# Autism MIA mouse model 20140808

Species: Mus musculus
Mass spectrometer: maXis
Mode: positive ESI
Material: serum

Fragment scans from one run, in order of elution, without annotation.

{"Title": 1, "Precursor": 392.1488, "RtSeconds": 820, "productMz": [263.108, 160.081, 354.888, 246.079, 392.153, 116.016, 118.019, 290.914, 130.867, 177.028, 162.017, 303.365, 318.114, 374.956, 372.894, 361.377, 265.097, 342.373, 234.985, 346.869, 264.110, 377.907], "height": [100, 75, 50, 44, 44, 42, 41, 40, 40, 39, 37, 36, 36, 36, 35, 33, 33, 33, 31, 31, 30, 30]}

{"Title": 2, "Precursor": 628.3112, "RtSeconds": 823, "productMz": [519.605, 521.320, 622.305, 557.334, 579.745, 512.824, 141.103, 483.828, 440.197, 555.204, 578.763, 499.048, 369.012, 464.864, 504.755, 542.844, 378.832, 559.791, 626.742, 423.897, 552.822, 493.162], "height": [100, 90, 90, 81, 81, 80, 78, 78, 77, 75, 72, 65, 62, 62, 61, 59, 58, 56, 56, 55, 55, 54]}

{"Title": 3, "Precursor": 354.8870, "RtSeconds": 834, "productMz": [212.918, 194.909, 333.369, 235.931, 221.871, 329.229, 248.936, 306.118, 200.915, 284.905, 334.950, 352.191, 246.914, 279.859, 333.249, 179.074, 318.111, 254.898, 276.944, 341.085, 264.886, 261.020], "height": [100, 66, 57, 53, 52, 50, 49, 49, 48, 47, 46, 45, 44, 44, 42, 40, 40, 39, 39, 39, 38, 37]}

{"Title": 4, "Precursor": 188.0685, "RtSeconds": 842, "productMz": [188.065, 170.991, 124.976, 148.026, 165.006, 154.090, 126.058, 120.954, 142.038, 146.998, 74.997, 112.076, 116.938, 135.982, 176.962, 158.925, 168.953, 145.948, 157.937, 175.993, 98.974, 128.980], "height": [100, 68, 51, 50, 50, 48, 47, 44, 44, 43, 40, 40, 40, 40, 40, 39, 39, 37, 35, 35, 34, 32]}

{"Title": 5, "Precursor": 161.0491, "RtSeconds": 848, "productMz": [161.048, 134.980, 95.067, 143.040, 147.037, 115.970, 129.020, 136.006, 134.943, 130.997, 152.951, 130.050, 151.054, 120.080, 133.065, 141.023, 151.017, 159.033, 100.077, 150.985, 158.990, 143.180], "height": [100, 46, 43, 43, 42, 40, 40, 39, 39, 37, 36, 35, 35, 34, 33, 30, 30, 30, 29, 25, 23, 18]}

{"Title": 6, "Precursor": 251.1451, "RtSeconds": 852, "productMz": [146.040, 155.049, 234.951, 233.128, 149.059, 167.066, 186.996, 112.013, 161.038, 198.997, 133.069, 154.089, 251.142, 105.008, 128.991, 179.062, 116.980, 156.976, 227.025, 165.064, 194.035, 146.990], "height": [100, 92, 59, 57, 51, 46, 43, 41, 40, 39, 38, 38, 38, 36, 36, 36, 35, 35, 33, 32, 32, 32]}

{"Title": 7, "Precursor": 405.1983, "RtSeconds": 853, "productMz": [173.128, 205.082, 229.115, 316.151, 201.124, 317.149, 187.071, 202.132, 255.976, 277.046, 214.989, 206.929, 312.950, 170.980, 315.015, 101.946, 205.111, 288.119, 117.067, 159.076, 232.978, 239.020], "height": [100, 29, 26, 25, 19, 18, 17, 15, 15, 15, 14, 14, 14, 13, 13, 12, 12, 12, 12, 12, 12, 12]}

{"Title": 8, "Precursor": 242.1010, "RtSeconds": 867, "productMz": [242.101, 209.989, 163.035, 147.039, 186.974, 214.947, 232.951, 194.976, 120.954, 148.978, 224.089, 128.109, 173.012, 212.913, 217.006, 144.043, 209.158, 145.068, 219.014, 184.020, 225.091, 50.922], "height": [100, 26, 24, 23, 23, 23, 23, 23, 22, 22, 21, 20, 20, 20, 20, 19, 19, 19, 19, 17, 17, 16]}

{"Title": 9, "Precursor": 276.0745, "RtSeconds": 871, "productMz": [234.950, 198.933, 252.961, 216.943, 217.940, 180.946, 252.849, 163.940, 239.965, 197.103, 238.909, 207.046, 212.925, 195.915, 152.959, 207.931, 218.059, 121.089, 198.966, 235.956, 79.015, 200.915], "height": [100, 88, 42, 41, 34, 30, 29, 29, 29, 28, 28, 27, 26, 26, 24, 24, 24, 24, 24, 24, 23, 23]}

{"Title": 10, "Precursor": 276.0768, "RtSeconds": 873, "productMz": [216.943, 234.952, 198.931, 198.957, 140.926, 257.981, 159.093, 229.061, 191.053, 191.986, 230.931, 233.920, 261.943, 229.935, 211.933, 212.921, 235.946, 226.103, 162.946, 252.961, 161.917, 236.066], "height": [100, 82, 67, 63, 31, 31, 31, 30, 28, 28, 28, 26, 26, 25, 24, 24, 24, 24, 23, 23, 23, 23]}

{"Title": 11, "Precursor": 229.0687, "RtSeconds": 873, "productMz": [189.043, 173.931, 173.019, 145.931, 217.020, 148.986, 146.918, 116.933, 148.916, 179.114, 157.972, 143.038, 215.935, 173.079, 183.949, 212.926, 192.968, 144.047, 179.066, 199.958, 128.943, 221.925], "height": [100, 56, 54, 54, 52, 50, 50, 47, 46, 44, 41, 41, 39, 38, 37, 37, 36, 34, 34, 34, 33, 33]}

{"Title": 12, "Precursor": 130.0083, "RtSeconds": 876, "productMz": [108.039, 117.054, 127.013, 90.029, 119.004, 130.011], "height": [100, 100, 86, 80, 77, 54]}

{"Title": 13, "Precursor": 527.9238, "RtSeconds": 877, "productMz": [527.927, 446.851, 461.217, 445.253, 414.197, 515.817, 451.748, 427.914, 504.227, 165.103, 479.746, 218.085, 515.785, 521.923, 518.295, 438.700, 384.686, 424.179, 231.097, 442.231, 448.858, 524.820], "height": [100, 82, 76, 60, 57, 52, 52, 51, 50, 48, 47, 45, 44, 44, 43, 42, 40, 40, 40, 40, 39, 39]}

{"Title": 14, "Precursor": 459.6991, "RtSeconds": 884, "productMz": [455.204, 454.954, 399.720, 459.700, 439.663, 390.865, 171.084, 280.168, 343.708, 385.806, 424.830, 158.089, 335.180, 313.158, 211.103, 414.901, 263.054, 429.697, 449.280, 405.430, 331.673, 388.843], "height": [100, 82, 70, 66, 48, 47, 46, 46, 46, 43, 43, 43, 43, 42, 41, 41, 40, 40, 40, 40, 39, 39]}

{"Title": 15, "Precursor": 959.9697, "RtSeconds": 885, "productMz": [959.970, 676.699, 817.613, 802.756, 860.859, 794.961, 135.006, 805.271, 852.659, 378.151, 858.411, 435.172, 742.722, 898.645, 736.341, 914.835, 758.148, 958.097, 841.068, 855.180, 237.869, 453.458], "height": [100, 40, 37, 34, 34, 33, 26, 26, 25, 24, 24, 22, 22, 21, 19, 19, 18, 16, 13, 12, 4, 4]}

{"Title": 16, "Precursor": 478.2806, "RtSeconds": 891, "productMz": [478.280, 169.110, 471.407, 471.520, 100.047, 379.335, 416.860, 445.117, 461.996, 197.104, 341.897, 187.058, 216.113, 436.172, 432.682, 380.843, 372.165, 473.932, 113.016, 366.163, 384.916, 144.009], "height": [100, 66, 49, 48, 46, 43, 42, 41, 39, 38, 38, 37, 37, 37, 36, 35, 34, 34, 32, 32, 32, 31]}

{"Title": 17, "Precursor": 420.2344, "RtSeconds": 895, "productMz": [137.088, 321.382, 249.948, 359.905, 398.211, 246.155, 160.176, 410.764, 338.874, 332.027, 372.442, 411.216, 295.189, 338.193, 171.119, 411.744, 186.054, 324.878, 326.158, 418.286, 372.853, 243.154], "height": [100, 100, 95, 92, 90, 85, 82, 82, 80, 78, 78, 78, 77, 77, 73, 72, 70, 70, 70, 70, 68, 67]}

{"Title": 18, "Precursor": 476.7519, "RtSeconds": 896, "productMz": [476.747, 468.231, 432.864, 173.128, 209.091, 308.869, 171.102, 360.894, 457.979, 238.025, 320.883, 147.116, 275.073, 349.922, 423.897, 411.212, 165.154, 273.091, 458.958, 239.115, 373.944, 416.746], "height": [100, 51, 37, 36, 36, 34, 33, 33, 33, 32, 31, 30, 30, 30, 30, 28, 27, 27, 27, 26, 25, 25]}

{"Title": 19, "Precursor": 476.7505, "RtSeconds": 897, "productMz": [476.756, 432.232, 468.249, 318.888, 292.184, 272.881, 429.178, 473.217, 387.754, 460.988, 473.305, 335.078, 392.708, 468.869, 176.072, 327.136, 151.103, 360.188, 385.370, 408.696, 456.342, 345.155], "height": [100, 47, 46, 43, 40, 39, 39, 38, 36, 36, 35, 34, 34, 34, 33, 33, 32, 32, 32, 32, 32, 31]}

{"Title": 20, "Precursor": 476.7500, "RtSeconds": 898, "productMz": [476.754, 389.852, 411.870, 427.195, 439.847, 428.170, 388.891, 442.838, 357.104, 417.372, 459.738, 342.890, 432.211, 395.423, 475.219, 193.969, 365.156, 390.364, 426.924, 419.907, 435.396, 338.146], "height": [100, 26, 22, 21, 20, 20, 19, 19, 18, 18, 18, 17, 17, 17, 17, 16, 16, 16, 16, 16, 16, 15]}

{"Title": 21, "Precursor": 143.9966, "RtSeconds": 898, "productMz": [124.975, 133.979, 133.053, 100.075, 103.007, 97.957, 115.970, 102.018, 99.004, 134.980, 134.044, 106.963, 121.968, 125.987, 140.033, 134.019, 103.953, 108.101, 131.964], "height": [100, 95, 58, 44, 41, 36, 36, 36, 32, 32, 29, 28, 28, 28, 28, 26, 25, 23, 20]}

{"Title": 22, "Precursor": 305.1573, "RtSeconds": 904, "productMz": [305.159, 257.945, 245.901, 269.933, 228.108, 281.926, 272.953, 189.117, 188.072, 216.891, 225.897, 152.956, 233.901, 287.917, 302.940, 170.058, 219.841, 273.996, 289.907, 264.909, 270.965, 261.078], "height": [100, 13, 12, 10, 10, 10, 10, 10, 9, 9, 9, 9, 9, 9, 9, 8, 8, 8, 8, 8, 8, 8]}

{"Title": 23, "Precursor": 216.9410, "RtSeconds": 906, "productMz": [200.947, 146.940, 178.934, 132.081, 190.068, 193.012, 121.026, 183.077, 204.027, 161.978, 172.056, 215.094, 133.005, 201.954, 135.943, 140.035, 133.998, 135.080, 149.049, 201.253, 189.090, 143.004], "height": [100, 66, 66, 57, 54, 51, 49, 49, 49, 48, 47, 47, 44, 44, 43, 42, 41, 39, 39, 39, 38, 38]}

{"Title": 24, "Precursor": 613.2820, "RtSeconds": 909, "productMz": [527.286, 175.112, 528.289, 227.082, 157.053, 578.265, 511.023, 430.179, 484.282, 613.281, 236.059, 267.140, 470.035, 228.087, 242.110, 434.176, 458.127, 203.119, 203.093, 442.243, 610.367, 144.080], "height": [100, 99, 82, 68, 65, 58, 56, 56, 56, 55, 52, 52, 50, 50, 50, 47, 47, 46, 44, 44, 44, 44]}

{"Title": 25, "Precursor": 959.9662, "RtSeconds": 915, "productMz": [959.961, 907.740, 843.838, 424.245, 205.082, 827.182, 854.163, 627.265, 314.126, 777.981, 664.054, 957.955, 947.154, 947.264, 947.974, 199.910, 327.982, 673.826], "height": [100, 38, 37, 34, 33, 29, 27, 26, 23, 21, 16, 16, 15, 14, 13, 12, 5, 5]}

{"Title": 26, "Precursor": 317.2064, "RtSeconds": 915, "productMz": [317.203, 278.907, 130.084, 250.048, 170.107, 244.949, 146.059, 148.111, 124.006, 260.998, 255.003, 218.088, 304.940, 188.061, 134.936, 269.920, 292.935, 229.971, 279.906, 300.105, 242.996, 144.078], "height": [100, 39, 38, 36, 35, 35, 32, 32, 31, 31, 30, 29, 29, 29, 28, 28, 28, 27, 27, 27, 26, 25]}

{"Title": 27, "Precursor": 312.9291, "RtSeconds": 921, "productMz": [276.906, 277.910, 294.918, 298.893, 282.105, 109.108, 310.093, 187.083, 189.021, 215.050, 276.947, 309.883, 309.911, 182.021, 260.898, 302.894, 270.921, 278.908, 281.134, 284.985, 248.895, 282.139], "height": [100, 55, 48, 44, 39, 37, 35, 35, 35, 34, 34, 32, 32, 31, 31, 31, 30, 29, 29, 29, 27, 27]}

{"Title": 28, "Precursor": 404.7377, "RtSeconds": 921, "productMz": [404.740, 373.374, 402.667, 371.693, 165.059, 176.100, 371.874, 386.971, 366.053, 375.918, 308.970, 368.877, 381.736, 230.927, 244.082, 303.670, 369.370, 137.079, 385.033, 332.382, 339.393, 384.062], "height": [100, 55, 52, 51, 50, 47, 47, 47, 46, 45, 45, 44, 44, 43, 43, 42, 42, 41, 41, 40, 40, 39]}

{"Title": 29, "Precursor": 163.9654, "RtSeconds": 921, "productMz": [133.978, 124.973, 125.031, 106.960, 115.967, 128.028, 134.978, 111.981, 142.984, 120.100, 134.941, 131.047, 88.947, 131.081, 141.978, 152.953, 99.946, 151.991, 139.032, 146.951, 116.045, 140.994], "height": [100, 95, 79, 63, 54, 42, 42, 41, 41, 40, 34, 33, 32, 32, 32, 32, 32, 32, 30, 27, 26, 26]}

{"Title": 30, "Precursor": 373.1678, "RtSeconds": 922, "productMz": [373.172, 354.885, 324.931, 367.826, 318.861, 329.926, 290.890, 357.897, 329.388, 264.971, 339.870, 370.694, 263.090, 70.994, 348.918, 337.170, 356.841, 363.213, 209.059, 286.993, 369.167, 288.149], "height": [100, 63, 43, 43, 28, 26, 25, 23, 22, 21, 21, 20, 20, 20, 20, 19, 19, 19, 19, 19, 19, 18]}
